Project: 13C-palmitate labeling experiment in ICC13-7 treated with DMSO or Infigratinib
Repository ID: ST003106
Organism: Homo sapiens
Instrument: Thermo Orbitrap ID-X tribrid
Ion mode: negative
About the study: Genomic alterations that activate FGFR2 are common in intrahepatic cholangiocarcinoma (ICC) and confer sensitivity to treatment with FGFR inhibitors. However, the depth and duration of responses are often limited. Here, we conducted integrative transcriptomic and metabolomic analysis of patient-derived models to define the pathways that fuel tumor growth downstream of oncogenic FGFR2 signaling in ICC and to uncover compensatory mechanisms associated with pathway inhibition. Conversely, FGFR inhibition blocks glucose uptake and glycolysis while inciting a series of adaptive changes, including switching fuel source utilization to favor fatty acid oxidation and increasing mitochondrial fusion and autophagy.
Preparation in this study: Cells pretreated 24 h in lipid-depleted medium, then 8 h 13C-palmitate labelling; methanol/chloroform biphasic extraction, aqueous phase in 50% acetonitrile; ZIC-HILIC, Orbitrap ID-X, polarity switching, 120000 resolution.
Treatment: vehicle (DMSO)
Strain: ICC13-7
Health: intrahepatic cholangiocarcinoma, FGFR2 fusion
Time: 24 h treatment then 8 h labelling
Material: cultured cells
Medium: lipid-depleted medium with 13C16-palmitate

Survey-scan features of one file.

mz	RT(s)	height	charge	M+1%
178.934	1349	4.8e5	-	-
456.834	1349	2.5e5	-	-
500.824	1349	2.1e5	-	-
372.878	1349	2.0e5	-	-
105.000	1349	1.5e5	-	-
352.868	1349	8.3e4	-	-
375.882	1349	7.7e4	-	-
162.960	1350	6.4e5	1	2
138.941	1350	2.7e5	-	-
166.958	1350	1.7e5	-	-
188.939	1350	1.6e5	-	-
310.878	1352	1.4e6	-	-
116.960	1352	1.2e6	-	-
138.941	1352	8.9e5	-	-
350.870	1352	6.5e5	-	-
363.860	1352	2.5e5	-	-
394.860	1352	1.8e5	-	-
100.002	1352	1.4e5	-	-
134.973	1352	1.3e5	-	-
538.780	1352	1.2e5	-	-
456.860	1352	1.1e5	-	-
312.876	1352	1.1e5	-	-
516.798	1352	1.0e5	-	-
405.851	1352	8.3e4	-	-
162.960	1353	5.4e5	1	2
116.960	1353	3.0e5	-	-
100.986	1353	2.5e5	1	3
188.940	1353	1.2e5	-	-
116.960	1354	1.3e6	-	-
138.942	1354	1.1e6	1	0
160.949	1354	9.4e5	1	0
260.880	1354	4.9e5	-	-
288.896	1354	4.8e5	-	-
140.978	1354	1.6e5	-	-
134.973	1354	1.4e5	-	-
166.959	1354	1.4e5	-	-
165.973	1354	9.1e4	-	-
122.967	1355	1.3e6	1	1
138.941	1357	1.3e6	1	0
160.949	1357	1.1e6	1	2
206.911	1357	2.7e5	-	-
371.847	1357	1.2e5	-	-
266.914	1357	1.2e5	-	-
118.958	1357	9.7e4	-	-
200.942	1357	9.4e4	-	-
160.949	1359	1.2e6	1	2
432.816	1359	3.3e5	1	4
198.905	1359	1.8e5	-	-
472.808	1359	8.8e4	-	-
160.950	1360	4.3e5	-	-
162.960	1360	3.9e5	-	-
144.975	1360	2.8e5	-	-
166.957	1360	2.1e5	-	-
122.968	1362	1.3e6	1	1
138.941	1362	1.2e6	-	-
326.851	1362	4.7e5	-	-
366.844	1362	2.8e5	-	-
118.958	1362	1.2e5	-	-
166.957	1362	1.5e6	-	-
182.931	1364	1.5e6	1	2
122.968	1364	1.3e6	1	1
160.949	1364	1.3e6	1	2
138.941	1364	1.3e6	-	-
178.934	1364	6.1e5	-	-
388.852	1364	1.2e5	-	-
410.834	1364	8.0e4	-	-
122.967	1365	8.1e5	1	2
138.941	1365	3.7e5	-	-
160.949	1365	3.2e5	1	8
144.975	1365	1.1e5	1	19
154.915	1365	1.0e5	-	-
160.949	1367	1.2e6	1	2
122.967	1367	1.1e6	1	1
212.075	1367	6.8e5	-	-
72.970	1367	2.5e5	-	-
448.790	1367	1.3e5	-	-
262.878	1367	8.2e4	-	-
122.967	1368	1.1e6	-	-
116.959	1368	1.0e6	1	1
160.949	1368	7.2e5	1	4
100.986	1368	5.8e5	-	-
144.975	1368	4.4e5	1	5
175.043	1368	2.7e5	1	7
220.887	1369	1.5e6	-	-
162.960	1369	1.3e6	-	-
198.905	1369	2.9e5	-	-
304.870	1369	2.5e5	1	4
222.885	1369	1.8e5	-	-
276.854	1369	9.8e4	-	-
382.818	1369	7.8e4	-	-
138.941	1370	1.3e6	1	0
160.949	1370	1.2e6	-	-
144.975	1370	1.2e6	1	2
166.957	1370	1.2e6	-	-
94.981	1372	1.5e6	-	-
184.968	1372	2.7e5	-	-
236.861	1372	1.6e5	-	-
342.825	1372	1.5e5	-	-
105.000	1372	1.5e5	-	-
320.843	1372	1.2e5	-	-
282.888	1372	9.4e4	-	-
122.967	1373	7.2e5	-	-
116.959	1373	7.1e5	-	-
162.961	1373	1.7e5	-	-
144.975	1373	1.5e5	-	-
138.941	1374	1.1e6	1	0
188.939	1374	1.0e6	-	-
144.975	1374	1.0e6	-	-
122.967	1374	7.4e5	-	-
178.934	1374	3.9e5	-	-
154.915	1374	1.5e5	-	-
160.949	1375	1.0e6	-	-
166.957	1375	9.0e5	-	-
94.981	1377	1.5e6	-	-
182.931	1377	1.1e6	-	-
138.941	1377	1.1e6	1	0
78.959	1377	1.0e5	-	-
144.975	1378	9.0e5	-	-
122.967	1378	6.2e5	-	-
160.949	1378	5.2e5	-	-
138.942	1378	3.6e5	1	1
100.986	1378	2.2e5	-	-
160.949	1379	9.3e5	1	1
76.970	1379	6.1e5	-	-
90.971	1379	1.3e5	-	-
122.967	1380	6.7e5	-	-
116.959	1380	5.1e5	1	1
138.941	1382	9.1e5	-	-
166.957	1382	7.6e5	-	-
188.939	1382	7.4e5	-	-
175.043	1382	3.4e5	-	-
154.915	1382	1.2e5	-	-
162.960	1383	6.5e5	-	-
116.959	1383	5.1e5	1	1
156.943	1383	8.2e4	-	-
100.985	1386	1.2e5	-	-
94.981	1387	1.5e6	1	4
212.075	1387	6.7e5	-	-
175.043	1388	3.5e5	-	-
116.960	1390	1.4e6	-	-
160.949	1390	6.1e5	1	1
166.957	1390	6.0e5	-	-
144.975	1390	5.9e5	-	-
122.967	1390	4.4e5	1	1
90.971	1390	1.9e5	-	-
162.960	1391	5.0e5	-	-
116.959	1391	4.9e5	-	-
138.941	1391	2.1e5	-	-
138.941	1393	6.2e5	-	-
220.887	1393	6.1e5	-	-
160.949	1393	5.5e5	1	1
72.970	1393	2.4e5	-	-
116.960	1394	1.4e6	1	1
160.949	1394	3.5e5	1	2
144.975	1394	9.1e4	-	-
76.970	1396	6.3e5	-	-
182.931	1396	5.8e5	-	-
105.000	1396	1.6e5	-	-
138.941	1396	5.3e5	-	-
160.949	1396	5.1e5	1	2
156.943	1396	1.1e5	-	-
94.981	1398	1.5e6	-	-
116.960	1398	1.1e6	1	1
166.957	1398	5.7e5	-	-
144.975	1398	5.4e5	-	-
188.939	1398	4.9e5	-	-
122.968	1398	4.3e5	1	0
122.967	1399	3.6e5	1	0
76.970	1401	6.4e5	-	-
162.960	1401	3.3e5	-	-
160.949	1402	3.2e5	1	2
175.043	1402	1.2e5	-	-
144.975	1402	1.2e5	-	-
94.981	1404	1.5e6	1	2
116.960	1404	9.5e5	-	-
72.970	1404	1.7e5	-	-
175.043	1405	4.0e5	-	-
166.957	1405	3.8e5	-	-
122.968	1405	3.4e5	-	-
160.949	1405	3.0e5	1	2
116.960	1406	8.2e5	-	-
162.960	1406	3.0e5	-	-
122.968	1406	3.0e5	-	-
100.986	1407	1.6e5	1	2
138.942	1407	1.3e5	-	-
175.043	1409	3.8e5	1	5
144.975	1409	3.5e5	-	-
138.941	1409	2.8e5	-	-
122.967	1410	3.0e5	1	1
160.949	1410	2.7e5	1	1
175.043	1410	1.4e5	1	13
94.981	1412	1.6e6	-	-
116.960	1412	6.9e5	-	-
144.975	1412	3.4e5	-	-
116.929	1412	1.1e5	-	-
100.986	1413	1.5e6	-	-
160.949	1413	2.5e5	1	2
116.960	1415	6.6e5	-	-
175.043	1415	4.5e5	-	-
144.975	1415	3.6e5	-	-
95.980	1415	7.4e4	-	-
122.967	1415	4.9e5	-	-
116.959	1415	3.6e5	-	-
138.942	1415	2.5e5	-	-
160.949	1415	2.3e5	1	2
76.970	1417	6.5e5	-	-
144.975	1417	3.5e5	-	-
188.939	1417	2.4e5	-	-
160.949	1417	2.0e5	-	-
166.957	1418	3.5e5	-	-
100.986	1418	2.0e5	-	-
175.043	1418	1.6e5	-	-
76.970	1420	6.5e5	-	-
204.913	1420	3.4e5	-	-
160.949	1420	1.7e5	-	-
100.986	1421	1.5e6	-	-
116.960	1421	5.8e5	-	-
144.975	1421	1.7e5	-	-
212.075	1423	7.7e5	1	0
76.970	1423	6.4e5	-	-
175.043	1423	4.6e5	-	-
122.967	1423	2.7e5	-	-
116.929	1424	1.7e5	-	-
175.043	1425	4.3e5	-	-
105.000	1425	1.7e5	-	-
138.941	1425	1.4e5	-	-
100.986	1426	2.2e5	-	-
175.043	1426	1.8e5	-	-
76.970	1428	6.5e5	-	-
116.960	1428	3.7e5	1	0
78.959	1428	1.9e5	-	-
175.043	1429	4.7e5	1	6
122.967	1429	2.5e5	-	-
160.949	1429	2.2e5	-	-
100.986	1432	1.4e6	-	-
76.970	1434	6.1e5	-	-
175.043	1434	4.4e5	1	6
144.975	1434	3.3e5	-	-
156.943	1434	1.4e5	-	-
100.986	1434	2.8e5	-	-
162.960	1434	2.6e5	-	-
160.949	1434	1.7e5	-	-
166.957	1434	1.1e5	-	-
172.958	1434	9.0e4	-	-
144.975	1436	3.2e5	-	-
122.967	1436	2.4e5	-	-
188.939	1436	2.3e5	-	-
116.929	1436	1.8e5	-	-
175.043	1437	4.6e5	1	6
166.957	1437	3.3e5	-	-
100.986	1439	1.5e6	-	-
76.970	1439	6.4e5	-	-
100.986	1440	2.6e5	-	-
194.906	1440	1.1e5	-	-
175.043	1442	5.0e5	1	5
166.957	1442	2.4e5	-	-
156.943	1442	1.5e5	1	2
95.980	1442	8.1e4	-	-
144.975	1443	2.7e5	1	1
122.967	1443	2.2e5	-	-
122.968	1443	1.6e5	-	-
116.960	1443	1.6e5	-	-
166.958	1443	1.1e5	-	-
76.970	1444	6.3e5	-	-
144.975	1444	3.0e5	1	0
175.043	1444	2.0e5	-	-
116.929	1444	1.9e5	-	-
122.967	1445	2.3e5	-	-
160.949	1445	9.5e4	-	-
212.075	1447	7.5e5	-	-
175.043	1447	4.9e5	-	-
144.975	1447	3.0e5	-	-
116.960	1447	2.0e5	-	-
175.043	1448	2.0e5	-	-
116.960	1448	1.7e5	-	-
162.960	1450	2.0e5	-	-
122.968	1450	1.7e5	-	-
100.986	1451	1.2e6	1	0
175.043	1451	5.1e5	-	-
194.906	1451	1.2e5	-	-
160.949	1451	9.1e4	-	-
144.975	1453	2.6e5	-	-
188.939	1453	1.7e5	-	-
156.943	1453	1.4e5	1	2
175.043	1453	2.1e5	1	15
116.959	1453	1.3e5	-	-
172.958	1453	9.2e4	-	-
76.970	1455	6.6e5	-	-
144.975	1455	2.6e5	-	-
116.929	1455	2.1e5	-	-
78.959	1455	2.0e5	-	-
100.986	1456	1.2e6	-	-
122.967	1456	2.0e5	-	-
116.959	1456	1.1e5	-	-
175.043	1458	4.9e5	1	7
90.971	1458	3.7e5	-	-
166.957	1458	2.1e5	-	-
96.970	1458	1.7e5	-	-
116.960	1458	1.4e5	-	-
175.043	1461	4.9e5	-	-
144.975	1461	2.6e5	-	-
188.939	1461	1.6e5	-	-
166.957	1462	2.2e5	-	-
175.043	1462	2.1e5	-	-
144.975	1462	2.0e5	-	-
122.967	1462	1.8e5	-	-
116.960	1463	1.2e5	-	-
100.986	1464	1.2e6	-	-
144.975	1464	2.5e5	-	-
156.943	1464	1.4e5	-	-
194.906	1464	1.4e5	-	-
175.043	1466	5.4e5	-	-
172.958	1466	1.0e5	-	-
116.929	1467	2.0e5	-	-
144.975	1467	2.0e5	-	-
76.970	1469	6.7e5	-	-
166.957	1469	2.1e5	-	-
105.000	1469	1.7e5	-	-
122.967	1470	2.0e5	-	-
116.928	1470	8.5e4	-	-
116.959	1470	8.4e4	-	-
100.986	1472	1.1e6	1	0
144.975	1472	2.4e5	-	-
188.939	1472	1.3e5	-	-
144.975	1472	2.1e5	-	-
175.043	1474	5.0e5	-	-
162.960	1474	1.6e5	-	-
122.968	1474	1.3e5	-	-
100.986	1475	2.5e5	1	1
175.043	1475	2.1e5	1	15
166.957	1475	2.1e5	1	3
100.986	1477	1.1e6	1	0
212.075	1477	7.8e5	-	-
76.970	1477	6.5e5	-	-
144.975	1477	2.5e5	-	-
105.000	1477	1.8e5	-	-
95.980	1477	7.8e4	-	-
100.986	1478	2.5e5	1	1
116.929	1478	2.2e5	-	-
175.043	1480	5.3e5	1	6
122.967	1480	1.9e5	-	-
116.960	1480	9.8e4	-	-
100.986	1481	2.6e5	-	-
194.906	1481	1.5e5	-	-
100.986	1483	1.0e6	-	-
175.043	1483	2.2e5	1	1
188.939	1483	1.1e5	-	-
76.970	1485	6.6e5	-	-
116.960	1486	8.7e4	-	-
100.986	1488	1.0e6	-	-
90.971	1488	4.1e5	-	-
144.975	1489	2.3e5	-	-
116.929	1489	2.3e5	-	-
144.975	1489	2.3e5	-	-
122.967	1489	1.8e5	-	-
166.958	1489	1.0e5	-	-
76.970	1491	6.5e5	-	-
175.043	1491	5.2e5	-	-
162.960	1491	1.5e5	-	-
194.906	1491	1.5e5	-	-
156.943	1491	1.4e5	-	-
100.986	1493	1.1e6	-	-
228.932	1493	7.4e4	-	-
166.957	1494	2.7e5	-	-
122.967	1494	1.9e5	-	-
172.958	1494	9.4e4	-	-
76.970	1496	6.5e5	-	-
175.043	1496	5.1e5	-	-
144.975	1496	2.8e5	-	-
116.929	1496	2.3e5	-	-
188.939	1496	1.8e5	1	2
122.968	1497	1.6e5	-	-
76.970	1499	6.6e5	-	-
105.000	1499	1.7e5	-	-
156.943	1499	1.5e5	-	-
100.986	1500	1.1e6	-	-
175.043	1500	5.4e5	-	-
116.960	1500	8.0e4	-	-
116.929	1501	2.3e5	-	-
144.975	1501	2.2e5	-	-
76.970	1504	6.8e5	-	-
96.970	1504	1.6e5	-	-
166.957	1505	1.8e5	-	-
162.960	1505	1.2e5	-	-
172.958	1505	1.0e5	-	-
100.986	1507	9.2e5	1	0
116.929	1507	2.4e5	-	-
105.000	1507	1.7e5	-	-
122.967	1508	1.5e5	-	-
194.906	1508	1.5e5	-	-
175.043	1510	5.6e5	-	-
156.943	1510	1.5e5	1	1
100.986	1510	9.9e5	-	-
144.975	1510	2.4e5	-	-
122.967	1510	1.3e5	-	-
212.075	1512	7.9e5	-	-
76.970	1512	6.3e5	-	-
175.043	1512	5.7e5	-	-
122.968	1513	1.4e5	-	-
116.928	1513	9.8e4	-	-
